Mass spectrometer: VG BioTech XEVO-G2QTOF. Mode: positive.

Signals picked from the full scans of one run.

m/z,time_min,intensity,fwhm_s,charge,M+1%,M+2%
112.017,3.87,3.4e2,1,-,-,-
318.141,3.87,2.6e2,2,-,-,-
189.124,3.87,3.5e2,1,-,-,-
151.074,3.87,3.5e2,1,-,-,-
235.181,3.88,3.7e2,1,-,-,-
141.962,3.89,3.0e2,1,-,-,-
141.959,3.89,3.2e2,1,-,-,-
199.986,3.90,2.7e2,1,-,-,-
158.002,3.91,3.9e2,1,-,-,-
587.181,3.91,2.8e2,1,-,-,-
207.065,3.91,3.5e2,1,-,-,-
128.951,3.91,3.0e2,3,-,-,-
159.966,3.92,3.1e2,2,-,-,-
141.961,3.93,3.2e2,2,-,-,-
158.006,3.93,3.6e2,1,-,-,-
171.993,3.95,2.8e2,3,-,-,-
182.984,3.95,3.6e2,1,-,-,-
199.989,3.95,3.1e2,1,-,-,-
171.153,3.96,2.6e2,0,-,-,-
141.959,3.97,4.6e2,1,-,-,-
235.181,3.97,3.0e2,1,-,-,-
113.963,3.97,3.1e2,0,-,-,-
182.989,3.98,2.8e2,0,-,-,-
130.968,3.99,4.5e2,1,-,-,-
205.042,3.99,3.9e2,1,-,-,-
441.114,3.99,2.9e2,1,-,-,-
223.136,3.99,3.1e2,2,-,-,-
151.077,4.00,4.1e2,1,-,-,-
440.106,4.00,3.4e2,1,-,-,-
149.096,4.00,4.4e2,1,-,-,-
161.080,4.00,4.1e2,1,-,-,-
179.141,4.00,3.4e2,1,-,-,-
183.139,4.00,6.3e2,3,-,-,-
110.022,4.00,2.8e2,1,-,-,-
107.085,4.01,3.4e2,2,-,-,-
182.985,4.01,3.3e2,3,-,-,-
479.082,4.01,2.9e2,1,-,-,-
167.107,4.01,4.5e2,2,-,-,-
239.067,4.01,3.2e2,1,-,-,-
145.051,4.01,3.8e2,1,-,-,-
144.068,4.01,2.9e2,2,-,-,-
238.071,4.01,5.2e2,1,-,-,-
400.125,4.01,4.7e2,1,-,-,-
147.117,4.01,3.8e2,2,-,-,-
177.049,4.01,4.8e2,1,1,12,16
123.081,4.01,3.0e2,2,-,-,-
226.152,4.01,2.7e2,1,-,-,-
223.132,4.02,4.0e2,1,-,-,-
440.111,4.03,4.4e2,1,-,-,-
161.078,4.03,3.7e2,1,-,-,-
441.114,4.03,2.8e2,1,-,-,-
158.003,4.04,4.4e2,2,-,-,-
189.128,4.05,2.9e2,2,-,-,-
112.018,4.06,3.2e2,3,-,-,-
141.960,4.06,3.7e2,1,-,-,-
225.147,4.06,3.9e2,1,-,-,-
225.151,4.06,4.9e2,1,-,-,-
193.086,4.06,2.7e2,1,-,-,-
219.100,4.07,4.9e2,2,-,-,-
206.080,4.08,3.0e2,3,-,-,-
160.079,4.08,3.4e2,2,-,-,-
130.966,4.12,5.6e2,3,-,-,-
182.986,4.12,3.5e2,3,-,-,-
141.957,4.13,3.8e2,3,-,-,-
175.151,4.13,2.9e2,2,-,-,-
113.965,4.13,3.4e2,1,-,-,-
169.975,4.13,2.9e2,1,-,-,-
374.145,4.13,2.7e2,1,-,-,-
112.019,4.13,4.1e2,1,-,-,-
128.951,4.14,3.8e2,2,-,-,-
154.991,4.14,3.7e2,1,-,-,-
347.124,4.15,3.6e2,1,-,-,-
237.112,4.15,3.9e2,1,-,-,-
325.110,4.15,2.8e2,1,-,-,-
171.991,4.15,3.0e2,1,-,-,-
355.119,4.16,5.8e2,2,-,-,-
182.983,4.16,3.4e2,1,-,-,-
112.019,4.16,3.6e2,1,-,-,-
325.106,4.16,3.1e2,2,-,-,-
130.964,4.17,4.3e2,2,-,-,-
199.987,4.17,2.8e2,1,-,-,-
112.018,4.17,4.4e2,1,-,-,-
197.118,4.17,2.6e2,2,-,-,-
457.113,4.17,6.2e2,1,-,-,-
158.004,4.17,4.0e2,2,-,-,-
441.131,4.18,2.7e2,1,-,-,-
155.069,4.18,5.2e2,1,-,-,-
436.177,4.19,3.4e2,2,-,-,-
441.135,4.19,3.1e2,1,-,-,-
182.987,4.20,3.4e2,4,-,-,-
512.202,4.20,4.3e2,2,-,-,-
207.137,4.20,5.1e2,1,1,23,-
158.002,4.20,3.9e2,3,-,-,-
141.958,4.20,3.7e2,3,-,-,-
323.991,4.21,3.1e2,1,-,-,-
325.108,4.21,3.3e2,3,-,-,-
158.005,4.22,4.0e2,1,-,-,-
355.118,4.22,4.8e2,1,-,-,-
182.983,4.22,2.7e2,2,-,-,-
154.990,4.22,3.0e2,1,-,-,-
